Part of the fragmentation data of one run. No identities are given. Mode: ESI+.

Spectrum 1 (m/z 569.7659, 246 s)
strong (>30%): 473.2804 525.2642 525.7592 561.2538 561.7540 569.7635
medium (5-30%): 114.0931 230.1124 441.2191 513.2414

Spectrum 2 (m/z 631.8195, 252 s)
strong (>30%): 230.1126
medium (5-30%): 183.1486 217.1361 229.1558 231.1170 305.1499 337.2234 365.2167 609.3425 610.3424

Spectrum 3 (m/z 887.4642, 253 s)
strong (>30%): 337.2235 480.2828 887.4655
medium (5-30%): 365.2178 552.3706 562.2989 574.3556 772.4031 800.2907 884.4440

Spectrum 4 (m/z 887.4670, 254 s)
strong (>30%): 383.2261 887.4699
medium (5-30%): 286.1776 337.2197 360.2020 480.2872 562.2740 627.3495 790.4028 828.3635

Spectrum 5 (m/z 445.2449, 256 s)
strong (>30%): 116.0713 120.0839 136.0758 155.0822 217.1360 229.1543 235.1444 286.1761 383.2278
medium (5-30%): 399.2073

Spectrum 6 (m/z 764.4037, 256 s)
strong (>30%): 244.1288
medium (5-30%): 147.0775 229.1572 230.1123 244.1640 357.2242 360.1933 365.2222 656.3233 657.3212

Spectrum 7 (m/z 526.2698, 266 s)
strong (>30%): 229.1542
medium (5-30%): 136.0769 155.0807 235.1440 245.1286 286.1743 360.1907 383.2253 399.2047 400.2026

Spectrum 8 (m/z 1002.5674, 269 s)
strong (>30%): 383.2279 627.3510 628.3461 1002.5624
medium (5-30%): 229.1543 274.2314 376.2222 409.1902 455.2641 790.4308

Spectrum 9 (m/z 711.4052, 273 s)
strong (>30%): 344.1802 345.1763 496.3136 583.3186
medium (5-30%): 230.1080 472.2261 472.2522 522.7552 584.3343 659.3215

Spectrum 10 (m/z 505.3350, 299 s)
strong (>30%): 505.3317
medium (5-30%): 120.0791 130.9995 240.9811 242.0088 266.0698 305.0345 324.9235 358.1395 369.2510

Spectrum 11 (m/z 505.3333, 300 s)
strong (>30%): 505.3332
medium (5-30%): 131.0024 147.9878 190.9587 202.1079 240.9737 319.9579 413.2738 415.2766 435.1650

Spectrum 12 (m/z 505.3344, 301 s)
strong (>30%): 505.3340
medium (5-30%): 159.1230 164.0658 194.9905 211.1400 223.1731 281.2014 358.9185 448.0608 503.1307

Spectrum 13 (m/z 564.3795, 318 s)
strong (>30%): 564.3801
medium (5-30%): 131.0039 149.0149 264.0596 273.9449 320.9895 335.0704 351.9325 412.9747 527.3330

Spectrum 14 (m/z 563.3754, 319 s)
strong (>30%): 563.3768
medium (5-30%): 175.0318 212.9753 313.0263 337.1259 353.0635 376.6716 390.0764 412.0703 530.7121

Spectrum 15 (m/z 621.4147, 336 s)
strong (>30%): 621.4123
medium (5-30%): 140.0727 151.0751 167.0328 225.9824 256.1252 285.1791 324.9807 477.9832 499.8811

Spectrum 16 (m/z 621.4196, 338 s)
strong (>30%): 621.4198
medium (5-30%): 192.0182 227.1318 255.0800 262.2801 302.1428 360.2235 448.1711 540.0091 591.6765

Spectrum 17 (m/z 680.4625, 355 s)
strong (>30%): 680.4623
medium (5-30%): 169.0145 228.1243 299.0475 374.9688 453.1801 457.2004 529.0563 574.9584 678.0635

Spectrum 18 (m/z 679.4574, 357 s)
strong (>30%): 679.4618
medium (5-30%): 269.0483 351.2209 360.9364 370.9184 448.3136 482.9770 502.0213 506.9373 566.7838

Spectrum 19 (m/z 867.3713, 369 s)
strong (>30%): 453.1667
medium (5-30%): 454.1713 455.1684 456.1655
weak (<5%): 437.1934

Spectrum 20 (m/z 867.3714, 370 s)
strong (>30%): 453.1668
medium (5-30%): 454.1696 455.1672
weak (<5%): 437.1862 453.9162

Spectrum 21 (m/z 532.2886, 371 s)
strong (>30%): 437.1897
medium (5-30%): 98.0569 119.0816 120.0877 173.0962 250.1977 251.0159 363.9904 438.1968 439.1959

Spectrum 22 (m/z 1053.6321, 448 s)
strong (>30%): 549.3004 550.3025
medium (5-30%): 108.0288 185.0092 206.7582 249.0674 318.1156 379.1691 551.3054 752.1671

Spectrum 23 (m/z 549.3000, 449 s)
strong (>30%): 379.1706
medium (5-30%): 104.9920 151.0021 165.0939 233.1092 379.2170 380.1746 381.1804 402.2837 549.2979

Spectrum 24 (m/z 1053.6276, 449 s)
strong (>30%): 549.3000
medium (5-30%): 331.6630 348.6741 380.1761 437.1920 527.3167 545.2882 549.1340 550.3055 562.4059

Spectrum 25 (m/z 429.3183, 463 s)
strong (>30%): 429.3195
medium (5-30%): 115.9566 162.0545 174.9875 175.9933 182.8981 205.0581 228.9929 311.1866 311.2848

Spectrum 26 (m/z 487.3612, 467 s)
strong (>30%): 487.3576
medium (5-30%): 123.0819 149.1291 173.9709 184.0638 193.1185 216.8367 265.1689 312.9350 448.2376

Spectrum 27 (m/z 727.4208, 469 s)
strong (>30%): 435.3042 685.4364 727.4209
medium (5-30%): 173.0098 240.2365 289.1775 315.1060 357.2029 612.0598 686.4442

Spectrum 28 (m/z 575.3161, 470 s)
strong (>30%): 379.1696
medium (5-30%): 105.9928 131.0039 149.0188 206.0525 234.1112 275.1736 312.1266 380.1740 394.3086

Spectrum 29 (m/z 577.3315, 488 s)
strong (>30%): 379.1706 407.1986
medium (5-30%): 104.9914 149.0219 215.1007 233.1112 379.0676 380.1723 408.2118 577.3298

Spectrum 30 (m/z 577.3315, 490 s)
strong (>30%): 379.1695
medium (5-30%): 104.9900 117.0982 243.1343 380.1728 381.1679 407.2025 408.2035 424.9499 575.4111

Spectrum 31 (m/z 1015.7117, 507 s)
strong (>30%): 685.4350 686.4379
medium (5-30%): 350.2570 354.2641 355.2751 466.3168 508.2813 519.2621 689.4404 703.4487

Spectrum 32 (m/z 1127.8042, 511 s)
strong (>30%): 465.3550 466.3571
medium (5-30%): 358.2373 398.1074 448.3093 465.4282 467.3651 664.4517 835.7847 841.8243

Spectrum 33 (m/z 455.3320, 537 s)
strong (>30%): 455.3342
medium (5-30%): 123.0819 263.1237 291.2400 317.1513 330.9856 339.1510 353.2241 371.1696 413.2510

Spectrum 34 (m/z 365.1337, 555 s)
strong (>30%): 109.1036 149.0233 162.0502 167.0302 178.0826 199.1317 265.1235 324.3286 363.1564
medium (5-30%): 197.1031

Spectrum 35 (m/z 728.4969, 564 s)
strong (>30%): 685.4354 686.4376
medium (5-30%): 175.1293 186.1270 233.1774 687.4398 688.4444 728.4981
weak (<5%): 157.1035 215.1425

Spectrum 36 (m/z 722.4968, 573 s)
strong (>30%): 685.4348
medium (5-30%): 175.1326 241.0691 551.3298 607.3903 686.4328 686.4395 703.4418
weak (<5%): 495.2658 604.3726

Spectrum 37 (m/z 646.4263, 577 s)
strong (>30%): 234.1503 280.1556 646.4248
medium (5-30%): 241.1024 403.1926 422.2013 534.3119 535.3071 586.3970 587.4121

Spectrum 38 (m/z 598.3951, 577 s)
strong (>30%): 598.3925
medium (5-30%): 111.1122 131.0661 166.0911 183.2107 199.1201 232.9529 247.9071 409.2778 549.4858

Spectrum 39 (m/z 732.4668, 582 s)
strong (>30%): 687.4431 732.4647
medium (5-30%): 117.0939 244.1722 371.1712 472.2853 504.3358 591.5284 672.5421 730.4582

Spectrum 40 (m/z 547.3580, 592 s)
strong (>30%): 157.0821 413.2617
medium (5-30%): 158.0862 189.0154 236.0946 263.0393 298.3467 301.1367 302.1483 414.2662

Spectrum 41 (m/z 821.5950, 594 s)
strong (>30%): 821.5989
medium (5-30%): 89.0599 140.9659 160.0573 175.0372 186.1194 191.1320 204.0543 349.9666 747.5775

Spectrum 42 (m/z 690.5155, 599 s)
strong (>30%): 549.4827 687.4379 690.5177
medium (5-30%): 87.0961 97.0987 280.8984 467.2271 550.4888 632.4489 688.4644

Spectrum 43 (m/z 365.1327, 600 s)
strong (>30%): 113.1206 164.0023 166.1606 183.1804 184.8929 193.0800 242.7454 349.3195 363.2289 365.1333

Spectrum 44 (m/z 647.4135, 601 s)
strong (>30%): 645.4910 647.4176
medium (5-30%): 166.0885 184.8979 236.1346 281.1428 536.0419 538.3289 587.3825 645.3985

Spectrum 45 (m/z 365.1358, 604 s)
strong (>30%): 75.1062 90.9790 107.0909 109.0998 123.0602 183.1915 184.1722 184.8905 185.8893 323.2314

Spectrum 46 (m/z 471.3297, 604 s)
strong (>30%): 469.3800 471.3249
medium (5-30%): 81.0690 95.0839 117.0748 160.1155 213.0107 311.2185 317.9635 469.4283

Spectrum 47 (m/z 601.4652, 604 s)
strong (>30%): 601.4667
medium (5-30%): 131.1111 132.1031 161.0978 211.0999 215.1162 228.1214 326.7862 475.2625 599.4771

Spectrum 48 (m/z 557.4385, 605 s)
strong (>30%): 557.4396
medium (5-30%): 109.1110 132.0254 161.0221 219.1792 267.0079 515.3317 549.7161 553.8580 555.4390

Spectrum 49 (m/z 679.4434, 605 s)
strong (>30%): 239.0953 677.4084 677.4496 679.4433
medium (5-30%): 117.0904 175.1337 186.1333 237.0729 620.4108 663.4440

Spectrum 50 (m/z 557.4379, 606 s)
strong (>30%): 557.4388
medium (5-30%): 123.0800 140.0706 226.2398 433.3597 493.2989 500.2864 554.3696 554.8858 555.6844

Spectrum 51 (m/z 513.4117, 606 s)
strong (>30%): 513.4115
medium (5-30%): 256.2619 283.2569 371.1716
weak (<5%): 202.1196 284.1800 284.2604 457.2917 461.2567 510.4219

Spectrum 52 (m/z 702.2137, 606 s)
strong (>30%): 167.0536 223.0636 300.0580 355.0679 356.0682
medium (5-30%): 225.0441 299.0650 357.0669 359.0296 429.0927

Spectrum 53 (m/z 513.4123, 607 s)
strong (>30%): 513.4127
medium (5-30%): 283.2606 371.1637
weak (<5%): 149.1292 354.8329 415.8200 417.2360 453.2815 457.8554 469.2961

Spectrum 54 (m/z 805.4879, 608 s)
strong (>30%): 415.1791 471.2357 472.2394 527.3019 563.2277
medium (5-30%): 131.0359 416.1740 528.3009 581.2282 731.4102

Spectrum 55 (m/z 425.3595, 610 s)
strong (>30%): 425.3589
medium (5-30%): 95.0836 174.9949 299.0711 337.2209
weak (<5%): 90.9768 109.0704 141.9612 153.9843 282.1522

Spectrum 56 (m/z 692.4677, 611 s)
strong (>30%): 689.5098 690.4664 690.5126 692.4659
medium (5-30%): 87.0433 97.1044 239.2333 242.2870 550.4924 632.4570

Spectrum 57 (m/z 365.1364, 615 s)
strong (>30%): 91.0546 95.0856 183.1819 184.1666 227.0355 247.2351 256.2524 310.7935 329.3494 363.1821

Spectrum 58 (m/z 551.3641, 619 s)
strong (>30%): 158.0889 226.9484 233.1768 283.2818 354.1772 413.2614 468.9767 528.4335 548.3513 549.2614

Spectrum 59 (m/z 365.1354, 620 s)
strong (>30%): 97.0965 184.8952 192.1113 278.9887 284.2965 286.7083 337.7538 360.7433 363.3077 365.1364

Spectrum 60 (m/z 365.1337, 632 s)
strong (>30%): 173.1302 183.1909 184.1662 200.1935 284.2956 293.8718 308.1042 337.2245 363.2057 363.3244

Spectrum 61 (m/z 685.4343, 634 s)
strong (>30%): 685.4351
medium (5-30%): 134.1192 139.0748 172.0624 175.1294 249.1145 310.1415 310.3141 612.4106 683.4390

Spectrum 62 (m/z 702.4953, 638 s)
strong (>30%): 157.1229 177.1241 206.1404 235.1585 363.1841 461.3604 480.2428 571.0859 698.9371 699.9706

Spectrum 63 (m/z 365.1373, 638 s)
strong (>30%): 110.1029 165.1015 181.1736 184.8849 233.0479 284.3023 291.1355 345.2928 349.3165 350.3130

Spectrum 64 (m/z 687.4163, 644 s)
strong (>30%): 685.4387 687.4172
medium (5-30%): 255.0544 267.0760 288.1749 327.3289 375.0188 549.4846 683.4121 684.5275

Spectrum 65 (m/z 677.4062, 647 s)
strong (>30%): 675.4545 677.4052
medium (5-30%): 148.0338 177.1183 254.9492 291.2298 320.1997 409.2181 428.9626 652.4738

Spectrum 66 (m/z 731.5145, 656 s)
strong (>30%): 177.1200 179.9819 207.1498 215.1709 243.0861 380.2540 658.6340 727.9839 728.6177 729.5077

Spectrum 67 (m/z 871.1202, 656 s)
strong (>30%): 173.1591 175.1338 186.1306 214.1549 215.1445 244.1620 273.1895
medium (5-30%): 117.0966 177.1369 302.2217

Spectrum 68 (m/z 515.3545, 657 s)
strong (>30%): 513.4162 515.3561
medium (5-30%): 165.0448 184.8870 203.1716 256.2647 257.2585 371.1576 406.9086 459.4126

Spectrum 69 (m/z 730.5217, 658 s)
strong (>30%): 177.1134 727.4729 728.4865 730.5151
medium (5-30%): 194.1254 206.1534 216.9332 316.2104 495.0213 728.6311

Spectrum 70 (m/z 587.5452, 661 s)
strong (>30%): 587.5455
medium (5-30%): 53.9385 132.9837 185.1491 186.1242 233.1776 233.2169 252.8660 411.2628 555.8883

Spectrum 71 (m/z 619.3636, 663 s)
strong (>30%): 619.3607
medium (5-30%): 232.0606 239.1332 313.1790 330.9906 413.2022 467.2031 517.4429 617.3933 617.5899

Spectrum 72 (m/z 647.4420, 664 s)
strong (>30%): 647.4438
medium (5-30%): 99.0787 226.9557 261.1686 262.0142 264.2909 304.1895 490.3503 519.3400 645.4894

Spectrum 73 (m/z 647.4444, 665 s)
strong (>30%): 647.4393
medium (5-30%): 193.0485 226.1221 286.1465 304.1507 322.1633 357.1383 476.3055 587.4206 645.4868

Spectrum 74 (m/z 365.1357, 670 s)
strong (>30%): 116.0743 135.0045 184.8874 185.1146 195.1017 196.0776 226.9697 231.0067 274.2743 365.1349

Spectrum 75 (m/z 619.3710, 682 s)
strong (>30%): 619.3660
medium (5-30%): 195.8058 205.0504 208.8970 294.8695 426.9584 559.5359 617.4203 617.4546 617.5549

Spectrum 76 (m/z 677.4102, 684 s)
strong (>30%): 495.2726 677.4061
medium (5-30%): 95.0857 219.9274 291.2371 518.9948 641.4268 674.4488 675.5182 675.5637

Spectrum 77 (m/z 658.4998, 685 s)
strong (>30%): 656.4822 658.4992
medium (5-30%): 51.9053 226.9483 430.0376 432.2369 544.3521 545.3627 546.3733 547.3725

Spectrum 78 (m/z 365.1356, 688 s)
strong (>30%): 95.0879 126.9744 162.0533 173.0027 202.9010 217.1917 273.1240 311.3310 324.3191 331.1460

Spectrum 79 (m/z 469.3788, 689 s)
strong (>30%): 85.0985 116.0508 120.9870 200.8665 219.9921 421.2330 443.3271 467.1969 467.5432 469.3830

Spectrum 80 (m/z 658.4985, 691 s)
strong (>30%): 658.4990
medium (5-30%): 434.2473 546.3723 655.5061 656.4843
weak (<5%): 209.0099 225.0743 482.6646 547.3814 601.5100

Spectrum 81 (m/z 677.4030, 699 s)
strong (>30%): 677.4067
medium (5-30%): 121.0608 133.0890 140.0721 304.9186 335.2185 423.9242 615.7719 639.6678 675.4136

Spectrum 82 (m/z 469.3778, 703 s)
strong (>30%): 287.1740 467.5457 469.3797
medium (5-30%): 107.9669 212.2309 218.1183 312.0976 333.1310 459.1928 467.1590

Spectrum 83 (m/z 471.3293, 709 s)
strong (>30%): 471.3311
medium (5-30%): 172.1113 219.9931 244.9535 264.7398 283.2701 287.1740 288.0478 333.2625 449.1957

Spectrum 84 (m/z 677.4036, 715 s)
strong (>30%): 677.4062
medium (5-30%): 106.9669 117.0892 218.9206 270.9828 474.2903 495.2545 663.4540 675.4779 675.5524

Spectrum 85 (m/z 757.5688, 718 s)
strong (>30%): 757.5687
medium (5-30%): 87.0481 147.0659 200.1210 223.0668 299.1924 399.2319 481.2104 539.4554 645.4415

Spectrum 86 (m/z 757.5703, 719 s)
strong (>30%): 233.1752 757.5697
medium (5-30%): 87.0442 115.0934 200.1178 226.9517 253.1815 356.2161 538.3468 645.4500

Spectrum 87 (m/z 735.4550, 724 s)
strong (>30%): 125.9817 233.9077 254.9881 280.9322 334.8822 571.8841 601.1436 605.3622 733.4653 733.5504

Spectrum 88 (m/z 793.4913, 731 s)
strong (>30%): 793.4901
medium (5-30%): 157.0983 216.9274 265.1721 320.8582 363.1566 438.9303 657.4344 731.5480 747.3541

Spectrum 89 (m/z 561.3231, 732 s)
strong (>30%): 162.0528 559.3790 559.5190 561.3270
medium (5-30%): 184.0851 270.9815 271.1190 310.3113 515.3121 559.0240

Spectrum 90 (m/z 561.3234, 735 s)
strong (>30%): 559.3767 559.5197 561.3243
medium (5-30%): 190.1245 226.9493 301.0787 337.2463 383.4342 515.3185 557.2354

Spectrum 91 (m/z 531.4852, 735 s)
strong (>30%): 226.9491 531.4828
medium (5-30%): 57.0151 90.9730 158.9622 158.9851 258.9547 361.1740 361.3138 471.3391

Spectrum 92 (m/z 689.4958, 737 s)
strong (>30%): 689.5020
medium (5-30%): 99.0814 285.9926 353.1204 465.2381 467.1949 549.4984 577.3770 578.3766 686.4391

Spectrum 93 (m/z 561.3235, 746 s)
strong (>30%): 559.3766 559.5127 561.3262
medium (5-30%): 130.1565 162.0476 243.9389 274.0732 281.2920 371.1515 515.3220

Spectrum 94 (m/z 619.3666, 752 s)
strong (>30%): 619.3661
medium (5-30%): 82.9465 90.9789 133.0875 158.9829 206.1413 210.0845 360.1667 455.3326 573.3585

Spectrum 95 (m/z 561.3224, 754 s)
strong (>30%): 515.3097 559.3799 559.5131 561.3214
medium (5-30%): 105.0758 114.0908 255.0538 272.0528 282.2782 310.3080

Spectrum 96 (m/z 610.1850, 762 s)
strong (>30%): 239.0962 299.0582 355.0704
medium (5-30%): 87.0553 221.0835 282.0689 285.0081 300.0627 301.0608 356.0688

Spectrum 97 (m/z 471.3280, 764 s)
strong (>30%): 471.3318
medium (5-30%): 90.9163 140.9612 216.9248 335.1329 357.1511 371.1638 381.3823 406.3366 469.3804

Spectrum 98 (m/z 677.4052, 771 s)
strong (>30%): 677.4055
medium (5-30%): 176.0640 252.9626 329.1937 337.1072 367.9601 370.3741 607.4008 675.4876 675.5741

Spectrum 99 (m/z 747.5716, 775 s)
strong (>30%): 747.5727
medium (5-30%): 107.9732 179.0714 241.0763 537.4019 538.3970 666.5355 725.2032 745.5520 745.6183

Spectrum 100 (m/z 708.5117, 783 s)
strong (>30%): 495.2653 551.3231 607.3955 663.4528
medium (5-30%): 218.9260 552.3344 608.3952 664.4466 665.4594 706.5248

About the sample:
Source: Pseudomonas aeruginosa
Instrument: maXis
Preparation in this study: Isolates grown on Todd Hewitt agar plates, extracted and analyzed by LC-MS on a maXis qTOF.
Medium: Todd Hewitt agar
Material: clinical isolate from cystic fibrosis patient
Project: CF Strains Todd Hewitt Agar
Keywords: Cystic fibrosis, bacterial isolates
Accession: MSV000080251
